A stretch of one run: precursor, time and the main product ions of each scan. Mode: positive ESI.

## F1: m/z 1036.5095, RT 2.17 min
397.2034|6;
531.2753|100;
548.2994|51;
1036.5145|56

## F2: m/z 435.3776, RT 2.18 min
59.0628|16;
117.0068|1;
147.0146|1;
147.1216|1;
165.0330|3;
229.0127|3;
377.1909|6;
378.0937|1;
379.0959|8;
379.1160|1;
395.1898|2;
399.3384|5;
417.3337|8;
435.3782|100

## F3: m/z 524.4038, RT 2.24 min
184.0731|100;
506.3616|12

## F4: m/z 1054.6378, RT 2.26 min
184.0729|7;
524.3720|100;
546.3574|5;
1054.6448|44

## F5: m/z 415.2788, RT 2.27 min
119.0842|12;
295.1937|100;
355.2135|17;
355.2420|6;
415.2781|31

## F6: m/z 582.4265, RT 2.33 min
184.0726|18;
524.3713|100;
582.4216|19

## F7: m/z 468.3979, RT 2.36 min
123.1187|4;
283.1747|18;
303.2380|10;
317.2709|4;
373.3420|5;
391.3641|16;
397.3418|12;
405.3682|27;
415.3586|85;
433.3618|63;
451.3659|9;
451.3832|27;
468.3974|100

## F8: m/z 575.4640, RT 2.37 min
149.0213|10;
206.0950|3;
279.1579|17;
279.2307|5;
280.1591|15;
487.2852|3;
521.4189|3;
539.4393|13;
546.3348|5;
546.3540|3;
557.3768|3;
557.4559|21;
558.2468|3;
575.4696|100

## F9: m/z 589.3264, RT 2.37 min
59.0630|11;
311.2563|3;
531.2610|1;
531.2896|1;
587.4373|1;
589.3267|100

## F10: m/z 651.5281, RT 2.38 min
59.0628|6;
184.0733|100;
185.0771|19;
651.5269|76

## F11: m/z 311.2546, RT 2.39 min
57.0757|1;
121.0983|1;
149.0286|1;
163.1476|1;
175.1069|2;
184.0678|1;
221.1186|7;
293.2729|1;
294.1752|1;
294.1934|2;
294.2091|5;
311.2521|100

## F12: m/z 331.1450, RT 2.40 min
98.9826|4;
149.0230|8;
150.0281|6;
205.1049|5;
220.1219|73;
221.0958|4;
235.1466|81;
236.1179|7;
237.1710|8;
251.1405|13;
281.1119|4;
299.1185|5;
314.1502|13;
331.1445|100

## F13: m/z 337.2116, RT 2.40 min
59.0617|100;
279.0881|9

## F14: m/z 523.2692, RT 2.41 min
59.0625|12;
104.1064|4;
124.9990|3;
184.0737|18;
185.0761|11;
403.2116|26;
463.2299|11;
469.3970|6;
505.3465|5;
505.3636|4;
505.4183|12;
506.3576|7;
521.6240|6;
523.2673|100

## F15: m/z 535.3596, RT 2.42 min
104.1091|9;
184.0738|13;
341.3110|7;
487.2737|26;
487.2998|8;
506.3520|14;
506.3733|12;
517.4706|4;
524.3679|93;
526.3400|7;
535.3586|100

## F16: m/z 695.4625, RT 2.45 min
59.0625|7;
104.1066|7;
554.3348|100;
554.8323|5;
562.3190|5;
580.5355|14;
695.4661|40

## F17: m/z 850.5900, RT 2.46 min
465.2350|11;
487.2850|8;
546.3505|57;
568.3333|5;
850.5909|100

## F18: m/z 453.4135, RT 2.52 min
89.0602|16;
133.0856|23;
134.0884|7;
177.1109|6;
239.1493|100;
240.1523|69;
436.3712|74

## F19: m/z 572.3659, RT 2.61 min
104.1063|2;
146.9778|2;
513.2988|36;
570.5287|3;
572.3716|100

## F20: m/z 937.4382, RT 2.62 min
301.1400|32;
659.2865|90;
937.4407|100

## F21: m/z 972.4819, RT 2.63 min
581.2422|13;
637.3060|100;
654.3324|37;
972.4808|36

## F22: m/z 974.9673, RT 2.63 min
581.2437|12;
637.3044|100;
638.3085|9;
639.3099|6;
654.3303|25;
659.2872|69;
966.4449|5;
974.9591|93

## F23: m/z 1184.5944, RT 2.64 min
397.2015|5;
531.2744|100;
548.3011|15;
637.3033|7;
1184.6036|51

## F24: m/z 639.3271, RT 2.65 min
337.0180|4;
394.0907|4;
526.1838|10;
527.1885|21;
582.2425|31;
583.2502|100;
622.3157|6

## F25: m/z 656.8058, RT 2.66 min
526.1824|4;
527.1914|7;
581.2391|15;
582.2458|13;
583.2495|35;
637.3036|45;
638.3135|5;
639.3115|100;
640.3167|7;
654.3306|7;
656.8109|14

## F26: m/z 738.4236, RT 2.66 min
102.0922|3;
102.1283|15;
525.1778|2;
581.2418|10;
637.3015|26;
738.4154|100

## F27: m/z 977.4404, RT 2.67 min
659.2864|84;
660.2905|4;
977.4388|100

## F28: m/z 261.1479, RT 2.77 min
98.9746|100;
99.9766|23;
139.9994|43;
158.9908|43;
159.0074|16;
159.0343|72;
159.9967|16;
201.0562|9

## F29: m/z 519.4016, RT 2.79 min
59.0637|1;
159.0599|2;
239.1638|21;
303.2293|7;
432.2912|1;
460.2691|3;
463.2444|2;
501.3778|2;
519.4028|100

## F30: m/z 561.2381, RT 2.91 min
502.2780|2;
502.3129|1;
559.4527|1;
559.4718|1;
561.2362|100

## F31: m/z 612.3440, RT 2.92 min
171.1072|10;
245.2298|10;
279.2313|42;
297.2455|31;
315.2506|32;
405.3747|15;
417.3608|10;
417.3829|10;
418.3756|14;
419.3700|17;
559.4725|46;
577.4827|100;
595.4936|100;
612.3398|66

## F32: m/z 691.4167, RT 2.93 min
301.1421|29;
413.2666|100;
691.4219|51

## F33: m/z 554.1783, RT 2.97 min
207.0307|7;
223.0626|25;
266.9981|15;
281.0509|16;
297.0803|6;
355.0695|64;
371.1004|100;
519.1365|6;
537.1459|11;
554.1736|31

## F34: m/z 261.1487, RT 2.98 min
98.9754|100;
99.9782|70;
140.0006|45;
140.9999|49;
159.0306|32;
160.0013|24;
201.0621|27;
226.1421|19

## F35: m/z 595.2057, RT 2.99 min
59.0622|60;
317.1102|61;
319.1884|9;
391.3585|15;
392.3546|10;
559.4695|64;
560.4756|100;
560.4896|27;
577.4703|9;
577.5015|6;
578.4902|53;
578.5092|19

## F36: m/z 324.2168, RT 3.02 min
121.0231|3;
149.0229|63;
205.0841|28;
279.0889|9;
279.1582|52;
289.1813|3;
324.2214|100

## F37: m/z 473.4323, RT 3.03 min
59.0630|100;
88.1127|46;
301.1465|8;
413.2677|81;
414.2733|15;
415.2744|6;
420.3772|6;
420.3997|8;
456.4044|9;
471.7601|7;
473.4288|85

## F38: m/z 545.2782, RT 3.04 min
183.0405|12;
229.0018|25;
379.1051|10;
435.1679|100;
545.2814|47

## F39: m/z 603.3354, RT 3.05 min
59.0628|8;
71.0611|1;
229.0074|1;
323.2701|3;
323.2875|2;
435.1714|15;
543.3660|1;
543.3844|1;
545.2831|5;
567.4347|1;
603.3364|100

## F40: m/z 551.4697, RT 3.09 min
279.2415|4;
373.3140|5;
393.3006|3;
469.1986|3;
469.4432|7;
491.2421|5;
491.2755|13;
497.4214|4;
515.4352|10;
515.4534|11;
516.4312|3;
533.4537|70;
534.2866|13;
551.4648|100

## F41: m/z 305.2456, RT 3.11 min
59.0644|2;
111.1181|1;
113.0569|9;
114.0593|3;
114.0789|1;
184.9684|4;
200.1791|1;
245.1421|6;
288.2281|4;
305.2434|100

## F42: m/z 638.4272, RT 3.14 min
59.0622|12;
363.1700|1;
581.2606|1;
582.2311|1;
582.2538|2;
585.5049|1;
593.3546|1;
593.3787|1;
603.4760|1;
621.3067|1;
621.3317|1;
638.4281|100

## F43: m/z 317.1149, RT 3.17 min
81.0712|2;
91.0514|2;
95.0856|1;
155.1091|2;
245.2227|7;
253.2579|3;
256.9761|1;
258.2560|5;
263.2322|5;
263.2411|1;
281.1779|1;
281.2458|14;
299.2534|8;
317.1170|100

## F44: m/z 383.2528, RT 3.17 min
301.1400|3;
323.2255|57;
383.2563|100

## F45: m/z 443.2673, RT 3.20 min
309.2094|49;
323.2254|100;
341.2391|6;
383.2472|25;
443.2668|56

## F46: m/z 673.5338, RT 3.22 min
329.2431|100;
367.2816|17;
389.2621|6;
673.5380|72

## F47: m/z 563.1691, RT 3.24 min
104.1083|1;
117.0101|8;
210.9900|1;
285.1674|1;
443.1731|1;
443.2816|2;
503.1820|4;
503.2050|3;
504.2479|1;
533.1540|11;
533.1879|4;
545.4589|2;
545.4886|3;
563.1730|100

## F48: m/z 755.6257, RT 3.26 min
59.0621|7;
219.1768|2;
329.2374|2;
329.2553|1;
411.2437|13;
429.2437|2;
572.3902|7;
659.2847|3;
695.4779|4;
695.4984|2;
695.5271|1;
755.6318|100

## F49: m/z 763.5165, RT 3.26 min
309.2105|4;
383.2442|4;
401.2692|3;
629.4387|3;
635.4698|3;
690.4499|2;
690.4808|4;
703.4680|5;
704.4005|3;
705.4760|5;
727.5336|13;
745.5051|2;
745.5186|4;
763.5143|100

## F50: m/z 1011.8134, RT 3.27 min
667.5195|79;
727.4666|4;
727.5396|6;
727.5668|4;
951.6904|6;
951.7225|5;
951.7767|6;
1011.8058|100

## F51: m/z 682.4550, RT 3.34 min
59.0624|7;
353.1876|5;
525.2154|4;
581.2794|12;
637.3411|81;
665.3334|6;
682.4453|100

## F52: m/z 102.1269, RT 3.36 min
60.0465|100;
60.0834|19;
102.1273|60

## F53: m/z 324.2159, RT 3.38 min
112.0767|3;
149.0224|58;
205.0842|25;
279.0934|4;
279.1574|48;
324.2196|100

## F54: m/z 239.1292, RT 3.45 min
59.0515|14;
77.0413|13;
105.0375|36;
127.0552|10;
163.0799|100;
179.1204|8;
183.1122|24;
197.0819|4;
222.1685|18

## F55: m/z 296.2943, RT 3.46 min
149.0230|100;
205.0862|15;
279.1585|18;
296.2962|18

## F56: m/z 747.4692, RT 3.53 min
177.0887|15;
276.1025|6;
357.1620|5;
382.1327|10;
413.2613|8;
414.2622|6;
506.1923|31;
562.2645|27;
618.3168|87;
674.3769|56;
685.4650|5;
687.2897|11;
730.4389|26;
747.4731|100

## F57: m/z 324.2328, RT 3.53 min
69.0710|1;
95.0839|1;
109.0973|1;
112.0752|12;
123.1166|2;
146.0632|10;
149.0224|20;
179.1750|1;
205.0835|9;
264.2678|3;
266.2960|1;
279.1559|17;
294.2705|1;
324.2295|100

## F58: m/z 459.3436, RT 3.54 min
69.0425|1;
119.0271|1;
301.1452|14;
399.2805|1;
399.3058|1;
410.3510|2;
459.3457|100

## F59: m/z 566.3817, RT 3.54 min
119.0837|20;
119.0974|7;
279.1923|8;
415.2740|5;
429.2721|10;
468.1531|5;
513.4315|9;
522.3284|7;
548.3712|26;
548.3940|14;
549.3599|100;
549.4412|7;
549.4664|13

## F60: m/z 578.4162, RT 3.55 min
104.1078|5;
184.0760|9;
301.1403|2;
392.3625|3;
406.3964|5;
414.2613|5;
524.4445|4;
525.4702|2;
533.2752|9;
542.4656|5;
560.4177|4;
560.4706|30;
561.4568|4;
578.4238|100

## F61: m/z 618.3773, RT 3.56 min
88.0769|1;
88.1133|7;
184.0718|1;
339.1650|1;
340.3392|1;
441.3239|1;
531.2653|3;
558.3088|1;
559.1612|2;
559.1979|1;
601.3380|1;
618.3801|100

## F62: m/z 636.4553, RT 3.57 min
59.0634|6;
88.1122|3;
219.1845|1;
355.2213|3;
356.2384|3;
495.4067|4;
580.2916|3;
583.4596|2;
595.4203|3;
601.4695|3;
601.5058|4;
618.4695|3;
619.3104|2;
636.4553|100

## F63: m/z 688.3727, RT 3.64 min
105.0693|6;
149.0231|3;
285.1699|6;
391.2784|3;
392.2867|6;
393.3015|3;
413.2147|4;
431.2260|22;
511.2622|3;
533.2972|3;
549.2659|8;
551.2855|42;
671.3419|62;
688.3680|100

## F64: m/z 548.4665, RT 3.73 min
119.0843|19;
133.0665|6;
251.2015|10;
263.1242|9;
279.2310|11;
397.2020|8;
411.1760|5;
488.2505|6;
489.2445|9;
495.4270|9;
513.4387|16;
531.2730|100;
531.4399|60;
548.4645|66

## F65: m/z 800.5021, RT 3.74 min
59.0627|2;
149.0209|5;
150.0258|2;
184.0701|3;
279.1562|4;
280.1660|3;
391.2838|14;
392.2878|24;
393.2888|13;
740.4755|2;
782.5593|6;
782.5858|2;
797.9207|3;
800.4987|100

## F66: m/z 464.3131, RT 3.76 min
74.0976|61;
165.0910|5;
181.0254|9;
423.3263|34;
429.3625|7;
446.4023|10;
447.2849|100;
447.3887|5;
464.3144|36

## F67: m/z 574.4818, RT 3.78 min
149.0220|38;
205.0845|35;
277.2145|15;
279.1574|100;
279.2297|15;
296.1854|4;
473.3565|7;
521.4482|5;
539.4370|8;
539.4621|5;
557.4570|81;
574.4734|93

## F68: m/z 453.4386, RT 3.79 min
59.0624|25;
333.1314|5;
352.2198|6;
413.2746|15;
417.3305|3;
418.3656|12;
421.3552|5;
421.3653|3;
435.3381|4;
435.3683|7;
435.4144|7;
436.3749|22;
436.3910|3;
453.4395|100

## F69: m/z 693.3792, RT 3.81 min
59.0613|7;
301.1409|25;
302.1434|33;
303.1462|14;
413.2662|51;
414.2690|99;
415.2719|100;
578.5257|8;
579.5381|5;
633.1785|9;
633.4446|7;
635.3837|7;
655.4161|4

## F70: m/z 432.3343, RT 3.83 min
107.0846|5;
119.0851|39;
135.0800|17;
159.0650|15;
281.1393|12;
295.1170|5;
355.2852|35;
415.2130|100;
415.2509|8;
415.2955|6;
432.3306|52

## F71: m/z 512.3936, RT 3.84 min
177.0931|36;
323.3324|14;
327.1991|30;
379.3477|17;
379.3637|20;
381.3331|18;
421.3664|100;
449.3503|19;
449.3725|24;
467.3745|49;
477.3597|71;
477.4182|15;
495.3690|76;
495.3990|24

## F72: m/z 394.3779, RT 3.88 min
59.0622|67;
116.1439|4;
149.0229|21;
150.0255|21;
151.0261|30;
152.0312|8;
168.0406|4;
169.0378|6;
264.1479|3;
394.3805|100

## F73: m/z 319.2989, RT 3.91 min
67.0539|76;
259.0797|100;
301.2855|81

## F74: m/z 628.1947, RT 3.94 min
207.0308|5;
223.0624|24;
266.9995|14;
281.0511|16;
297.0832|8;
341.0189|16;
355.0688|86;
371.1005|100;
429.0892|15;
445.1189|30;
593.1562|8;
611.1659|7;
628.1921|90

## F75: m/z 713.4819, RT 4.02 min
163.1110|7;
219.1717|18;
323.1467|3;
416.1559|4;
435.3418|1;
472.2094|12;
528.2681|33;
584.3298|2;
696.4340|1;
713.4850|100

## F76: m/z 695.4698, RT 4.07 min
219.1711|15;
414.2786|4;
580.5371|100;
678.4426|7

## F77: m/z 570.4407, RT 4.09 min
177.0906|43;
255.2299|2;
371.2032|4;
371.2234|8;
489.4688|12;
507.4683|3;
517.4254|2;
517.4593|13;
535.4061|3;
535.4493|2;
535.4701|5;
553.4746|11;
553.5012|5;
570.4347|100

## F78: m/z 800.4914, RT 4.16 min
149.0220|8;
150.0239|3;
167.0324|2;
184.0723|12;
279.1541|3;
391.2832|23;
392.2866|37;
393.2923|21;
393.3290|2;
410.3206|3;
413.2716|3;
414.2711|4;
782.5661|52;
800.5008|100

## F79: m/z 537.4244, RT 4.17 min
59.0623|12;
282.0546|1;
335.1770|1;
337.2090|1;
385.2901|1;
403.2917|1;
435.3062|1;
477.3259|2;
477.3462|2;
479.3810|1;
505.3847|1;
505.4434|1;
520.1339|1;
537.4233|100

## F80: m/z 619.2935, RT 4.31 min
117.0094|2;
339.2507|1;
361.1580|1;
417.2166|1;
507.1635|1;
533.2206|1;
563.2332|4;
589.2860|11;
617.3392|1;
619.2942|100

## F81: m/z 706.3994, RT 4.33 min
88.1126|17;
184.0750|3;
301.1409|1;
413.2670|2;
414.2707|1;
415.3048|3;
427.2806|2;
428.2840|3;
646.2946|1;
646.3975|1;
648.5239|1;
662.1368|1;
671.5472|2;
706.4027|100

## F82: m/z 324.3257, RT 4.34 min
86.0963|2;
149.0228|25;
205.0861|10;
279.0974|2;
279.1587|23;
324.3249|100

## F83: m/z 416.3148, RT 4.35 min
88.1106|5;
107.0504|5;
119.0826|4;
129.0541|3;
135.0802|26;
191.1442|16;
193.1232|12;
247.2036|9;
249.1829|8;
287.1620|23;
343.2261|41;
381.3446|3;
399.3483|16;
416.3143|100

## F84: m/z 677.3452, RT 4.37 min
579.5344|7;
616.1854|7;
617.1744|100;
617.3921|8;
677.3490|62

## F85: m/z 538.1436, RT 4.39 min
207.0322|36;
223.0639|100;
281.0521|82;
297.0859|15;
299.0655|19;
503.1123|13;
521.1194|43;
538.1449|57

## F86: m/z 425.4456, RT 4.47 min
88.1130|100;
102.1286|9;
133.0871|5;
313.1759|5;
324.3271|6;
407.3675|6;
425.4468|40

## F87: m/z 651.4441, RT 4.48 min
130.0255|16;
184.0740|43;
198.0882|64;
219.1719|72;
220.0794|15;
261.1071|34;
301.1346|16;
373.2665|9;
373.3356|20;
416.2510|100;
524.4456|10;
591.3671|11;
634.3720|16;
634.4413|17

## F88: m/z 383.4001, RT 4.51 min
147.1222|3;
301.1399|63;
338.3411|9;
383.3993|100

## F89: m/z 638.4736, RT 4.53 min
301.1413|25;
453.1213|5;
509.1865|20;
565.2484|16;
621.3095|100

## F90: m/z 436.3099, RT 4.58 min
149.0230|66;
167.0329|13;
261.1482|5;
279.1592|11;
374.2704|11;
376.2888|92;
377.1285|4;
391.2845|86;
419.1644|100;
419.3187|12

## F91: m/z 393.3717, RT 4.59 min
57.0732|4;
67.0560|5;
109.1017|39;
149.0230|93;
150.0256|100;
151.0280|61;
167.0337|16;
168.0376|14;
169.0373|9;
263.1545|5;
279.1567|8;
280.1671|13;
281.1611|16;
393.3722|83

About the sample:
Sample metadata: run type: pooled QC
Project: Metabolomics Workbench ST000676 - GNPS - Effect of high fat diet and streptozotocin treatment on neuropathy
